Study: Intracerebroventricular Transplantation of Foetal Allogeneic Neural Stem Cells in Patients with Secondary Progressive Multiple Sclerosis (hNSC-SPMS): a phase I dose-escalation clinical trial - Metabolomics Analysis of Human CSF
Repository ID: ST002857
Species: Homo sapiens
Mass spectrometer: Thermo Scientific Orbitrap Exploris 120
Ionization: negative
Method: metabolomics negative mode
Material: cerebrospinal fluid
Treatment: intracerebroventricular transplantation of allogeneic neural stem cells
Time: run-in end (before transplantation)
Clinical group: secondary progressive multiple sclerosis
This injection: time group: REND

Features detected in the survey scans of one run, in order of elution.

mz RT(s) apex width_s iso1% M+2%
161.1004 239 1.2e5 15 - -
294.8311 239 1.2e6 9 27 -
96.9601 239 3.3e5 3 - -
196.8949 239 1.2e5 12 - -
93.0207 239 9.7e4 5 - -
176.9359 239 6.9e4 11 - -
174.8872 240 9.4e4 18 - -
236.8779 240 8.6e4 16 - -
292.8367 240 1.3e5 9 - -
317.7792 241 6.7e4 6 - -
256.8463 241 5.2e5 16 - -
214.8593 241 2.1e5 10 - -
296.8293 241 8.1e4 8 - -
118.9269 241 2.3e5 2 - -
316.7791 241 1.9e5 6 - -
257.8464 241 1.2e5 14 - -
316.8901 241 9.9e4 17 31 -
217.8539 241 4.4e5 11 - -
96.9601 242 3.4e5 2 - -
78.9591 243 8.3e4 9 - -
118.9269 243 2.1e5 3 - -
93.0207 243 9.4e4 5 - -
65.0146 244 2.4e5 14 - -
156.9211 244 1.4e5 39 - -
118.9269 248 2.1e5 1 - -
220.9136 248 1.4e5 36 - -
93.0207 248 9.1e4 2 - -
178.9030 248 8.0e4 36 - -
204.9706 250 2.2e5 10 - -
118.9269 250 1.5e5 3 - -
116.9724 250 1.6e5 2 - -
310.9350 250 8.1e4 5 - -
286.9738 250 1.2e5 7 - -
93.0207 250 9.7e4 3 - -
328.9844 250 7.2e4 6 - -
100.9857 251 1.0e5 9 - -
270.9424 251 9.8e4 6 - -
232.9656 251 9.2e4 6 - -
352.9455 251 8.3e4 6 - -
99.0064 251 4.4e5 9 - -
162.9601 251 7.8e4 7 - -
246.9812 251 1.8e5 11 - -
181.0095 251 1.6e5 7 - -
156.9909 251 7.9e4 8 - -
106.0411 254 1.2e5 9 - -
93.0207 254 9.8e4 6 - -
93.0207 259 1.0e5 1 - -
93.0207 259 8.8e4 1 - -
93.0207 261 9.2e4 1 - -
93.0207 263 1.0e5 2 - -
93.0207 264 9.2e4 2 - -
93.0207 269 8.6e4 1 - -
93.0207 271 1.2e5 2 - -
93.0207 272 9.5e4 3 - -
124.0404 276 7.1e4 53 - -
93.0207 276 9.7e4 2 - -
93.0207 282 1.1e5 10 - -
98.0248 283 1.5e5 35 - -
98.0248 291 1.5e5 4 - -
75.0088 292 1.9e5 29 - -
93.0207 295 9.5e4 3 - -
